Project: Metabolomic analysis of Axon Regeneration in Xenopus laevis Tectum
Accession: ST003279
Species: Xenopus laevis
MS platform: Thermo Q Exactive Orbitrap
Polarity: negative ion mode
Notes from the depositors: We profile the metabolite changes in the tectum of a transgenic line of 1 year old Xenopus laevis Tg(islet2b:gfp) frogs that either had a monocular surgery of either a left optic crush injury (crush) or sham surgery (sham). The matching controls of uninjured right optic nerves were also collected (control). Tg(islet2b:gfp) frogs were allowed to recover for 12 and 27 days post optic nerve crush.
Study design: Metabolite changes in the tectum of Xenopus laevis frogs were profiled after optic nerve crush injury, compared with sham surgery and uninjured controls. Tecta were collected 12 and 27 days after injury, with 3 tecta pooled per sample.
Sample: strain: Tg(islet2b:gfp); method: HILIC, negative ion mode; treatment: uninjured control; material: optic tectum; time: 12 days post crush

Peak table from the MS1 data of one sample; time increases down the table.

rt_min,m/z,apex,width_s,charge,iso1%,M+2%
10.66,127.0003,1.0e4,7,-,-,-
10.66,248.9606,7.2e3,8,-,-,-
10.66,136.8621,5.8e3,5,-,-,-
10.66,105.9593,4.4e3,7,-,-,-
10.74,80.9736,3.8e4,7,-,-,-
10.74,172.0873,2.3e4,4,-,-,-
10.74,174.9554,2.0e4,4,-,-,-
10.74,180.9724,1.4e4,4,-,-,-
10.74,208.0643,1.1e4,5,-,-,-
10.74,119.0339,1.1e4,6,-,-,-
10.74,248.9605,4.4e3,4,-,-,-
10.74,134.8650,3.8e3,4,-,-,-
10.86,132.8668,1.1e4,3,-,-,-
10.88,174.9555,4.7e4,4,-,-,-
10.88,208.0644,2.0e4,4,-,-,-
10.88,134.8639,1.2e4,4,-,-,-
10.88,127.0003,8.5e3,3,-,-,-
10.88,421.2271,8.5e3,13,-,-,-
10.88,134.8651,7.7e3,4,-,-,-
10.88,136.8621,7.2e3,3,-,-,-
10.88,248.9605,6.9e3,12,-,-,-
10.95,80.9736,5.2e4,6,-,-,-
10.95,134.8639,6.9e3,4,-,-,-
11.00,174.9554,6.4e4,6,-,-,-
11.00,172.0873,4.8e4,6,-,-,-
11.00,188.9712,3.1e4,5,-,-,-
11.00,132.8669,2.6e4,4,-,-,-
11.00,208.0643,2.5e4,6,-,-,-
11.00,127.0002,1.3e4,4,-,-,-
11.00,136.8621,7.0e3,7,-,-,-
11.00,105.9593,6.5e3,5,-,-,-
11.13,80.9736,5.6e4,4,-,-,-
11.13,172.0874,2.9e4,4,-,-,-
11.13,174.9554,2.5e4,4,-,-,-
11.13,208.0644,2.2e4,4,-,-,-
11.13,119.0339,1.4e4,6,-,-,-
11.13,180.9725,1.2e4,4,-,-,-
11.13,210.0614,5.0e3,5,-,-,-
11.13,235.0836,3.8e3,5,-,-,-
11.21,180.9725,2.7e4,4,-,-,-
11.21,119.0339,2.2e4,5,-,-,-
11.21,127.0003,1.8e4,6,-,-,-
11.21,134.8639,1.5e4,4,-,-,-
11.21,421.2273,1.5e4,3,-,-,-
11.21,128.9586,1.4e4,4,-,-,-
11.21,248.9606,9.5e3,5,-,-,-
11.21,218.0933,7.5e3,9,-,-,-
11.21,209.0677,5.4e3,12,-,-,-
11.21,158.9903,4.2e3,5,-,-,-
11.21,262.9763,4.0e3,4,-,-,-
11.27,134.8645,1.4e4,6,-,-,-
11.28,172.0873,6.5e4,3,1,9,-
11.28,164.8354,5.9e4,5,-,-,-
11.28,174.9555,5.0e4,7,-,-,-
11.28,208.0644,3.0e4,4,-,-,-
11.28,210.0614,1.1e4,4,-,-,-
11.28,105.9593,8.7e3,12,-,-,-
11.28,136.8621,8.6e3,4,-,-,-
11.28,235.0836,8.4e3,3,-,-,-
11.28,80.9736,5.7e3,4,-,-,-
11.28,136.8610,3.4e3,8,-,-,-
11.35,112.9845,6.8e4,4,-,-,-
11.35,105.0182,3.9e4,4,-,-,-
11.35,160.8413,3.0e4,4,-,-,-
11.35,164.8354,9.2e3,4,-,-,-
11.35,180.9724,6.6e3,4,-,-,-
11.35,127.0002,5.1e3,5,-,-,-
11.35,82.9528,4.9e3,15,-,-,-
11.44,195.8104,8.5e3,7,-,-,-
11.51,164.8354,5.9e4,4,-,-,-
11.51,208.0644,5.1e4,4,1,10,35
11.51,82.9707,4.4e4,4,-,-,-
11.51,92.0058,3.7e4,5,-,-,-
11.51,174.9555,3.2e4,4,-,-,-
11.51,132.8669,2.4e4,3,-,-,-
11.51,119.0339,2.1e4,5,-,-,-
11.51,188.9713,2.0e4,5,-,-,-
11.51,180.9725,2.0e4,4,-,-,-
11.51,208.9343,1.6e4,7,-,-,-
11.51,128.9586,1.6e4,4,-,-,-
11.51,127.0003,1.5e4,4,-,-,-
11.51,84.9500,1.4e4,5,-,-,-
11.51,158.8460,1.4e4,7,-,-,-
11.51,105.9593,1.1e4,5,-,-,-
11.51,421.2273,1.0e4,5,-,-,-
11.51,107.9927,8.6e3,7,-,-,-
11.51,242.9436,7.6e3,6,-,-,-
11.51,161.8416,6.7e3,8,-,-,-
11.51,248.9606,6.5e3,4,-,-,-
11.51,170.9436,6.0e3,7,-,-,-
11.51,129.9748,3.4e3,5,-,-,-
11.61,195.8110,6.5e3,4,-,-,-
11.63,164.8353,2.2e4,3,-,-,-
11.65,132.8669,2.2e4,5,-,-,-
11.65,158.8459,6.4e3,3,-,-,-
11.65,102.9557,5.8e3,4,-,-,-
11.65,187.8605,4.5e3,4,-,-,-
11.65,105.9593,4.4e3,4,-,-,-
11.67,195.8104,2.8e4,4,-,-,-
11.67,161.8415,1.1e4,3,-,-,-
11.67,159.8444,1.0e4,15,-,-,-
11.74,158.8459,3.4e4,5,-,-,-
11.74,174.9555,2.1e4,3,-,-,-
11.74,210.0614,1.4e4,5,-,-,-
11.74,128.9586,1.1e4,4,-,-,-
11.74,189.8574,1.0e4,8,-,-,-
11.79,80.9736,3.8e4,5,-,-,-
11.79,188.8969,3.3e3,9,-,-,-
11.81,132.8669,6.1e4,5,-,-,-
11.81,187.8605,3.9e4,5,-,-,-
11.81,134.8639,3.7e4,5,-,-,-
11.81,210.0614,2.5e4,4,-,-,-
11.81,174.9555,2.5e4,5,-,-,-
11.81,134.8651,2.5e4,5,-,-,-
11.81,189.8576,2.0e4,5,-,-,-
11.81,163.8387,2.0e4,5,-,-,-
11.81,136.8621,1.7e4,5,-,-,-
11.81,170.8701,1.7e4,5,-,-,-
11.81,127.0003,1.1e4,5,-,-,-
11.81,209.0677,8.3e3,8,-,-,-
11.81,286.0812,6.8e3,13,-,-,-
11.81,136.8610,6.3e3,5,-,-,-
11.81,259.8164,5.8e3,7,-,-,-
11.81,242.9435,5.8e3,6,-,-,-
11.81,119.9459,5.3e3,5,-,-,-
11.81,210.9314,5.2e3,7,-,-,-
11.81,155.8733,4.3e3,5,-,-,-
11.81,256.9594,4.1e3,6,-,-,-
11.81,126.8800,4.0e3,9,-,-,-
11.81,140.9852,4.0e3,8,-,-,-
11.81,178.9422,3.8e3,9,-,-,-
11.81,186.8830,3.6e3,10,-,-,-
11.81,344.9794,3.5e3,39,-,-,-
11.81,238.9317,3.3e3,8,-,-,-
11.82,256.0497,4.8e4,5,1,13,32
11.82,255.8223,1.8e4,9,-,-,-
11.82,257.8194,1.8e4,9,-,-,-
11.82,135.9700,5.7e3,7,-,-,-
11.82,256.9196,5.2e3,4,-,-,-
11.82,381.1605,5.0e3,6,-,-,-
11.82,140.9118,4.9e3,5,-,-,-
11.82,236.0870,4.7e3,5,-,-,-
11.82,167.9310,4.1e3,5,-,-,-
11.82,148.0065,3.9e3,5,-,-,-
11.82,258.9163,3.6e3,14,-,-,-
11.82,190.8941,3.6e3,6,-,-,-
11.82,150.9407,3.6e3,13,-,-,-
11.84,80.9736,6.3e4,6,-,-,-
11.84,160.8428,4.0e4,4,-,-,-
11.84,82.9707,2.1e4,6,-,-,-
11.84,92.0058,1.8e4,6,-,-,-
11.84,190.9280,1.7e4,8,-,-,-
11.84,188.9713,1.3e4,10,-,-,-
11.84,119.0339,8.3e3,6,-,-,-
11.84,93.0067,7.4e3,6,-,-,-
11.84,94.9239,6.2e3,9,-,-,-
11.84,104.9527,6.1e3,9,-,-,-
11.84,107.9927,6.0e3,7,-,-,-
11.84,186.1031,5.0e3,6,-,-,-
11.84,232.9147,3.3e3,13,-,-,-
11.84,174.8642,3.3e3,7,-,-,-
11.89,105.0182,6.7e4,7,-,-,-
11.89,119.0339,1.1e4,3,-,-,-
11.96,134.8639,5.1e4,4,-,-,-
11.96,82.9706,4.0e4,4,-,-,-
11.96,158.8459,3.7e4,3,-,-,-
11.96,102.9556,2.2e4,4,-,-,-
11.96,172.8672,1.3e4,3,-,-,-
11.96,180.8991,9.8e3,4,-,-,-
11.96,94.9894,9.1e3,6,-,-,-
11.96,186.8830,6.0e3,4,-,-,-
11.96,208.9343,5.1e3,8,-,-,-
11.96,96.9864,3.6e3,15,-,-,-
11.98,80.9736,5.9e4,4,-,-,-
11.98,189.8576,3.5e4,4,-,-,-
11.98,92.0058,3.5e4,4,-,-,-
11.98,190.9280,3.0e4,4,-,-,-
11.98,170.8702,2.9e4,4,-,-,-
11.98,174.9555,2.6e4,4,-,-,-
11.98,128.9586,2.5e4,4,-,-,-
11.98,136.8621,2.4e4,6,-,-,-
11.98,180.9725,2.3e4,5,-,-,-
11.98,92.9268,1.4e4,4,-,-,-
11.98,286.0813,1.4e4,6,1,14,-
11.98,188.9713,1.3e4,3,-,-,-
11.98,119.0339,1.3e4,5,-,-,-
11.98,158.9903,1.3e4,14,-,-,-
11.98,127.0003,1.2e4,5,-,-,-
11.98,184.8860,1.2e4,4,-,-,-
11.98,136.8610,1.0e4,5,-,-,-
11.98,170.9436,8.0e3,4,-,-,-
11.98,381.1605,7.8e3,7,-,-,-
11.98,248.9606,7.7e3,5,-,-,-
11.98,105.9593,7.4e3,4,-,-,-
11.98,135.9701,7.3e3,6,-,-,-
11.98,94.9239,7.1e3,4,-,-,-
11.98,219.8551,6.9e3,6,-,-,-
11.98,140.9118,6.9e3,6,-,-,-
11.98,214.1347,6.8e3,7,-,-,-
11.98,148.0065,6.4e3,6,-,-,-
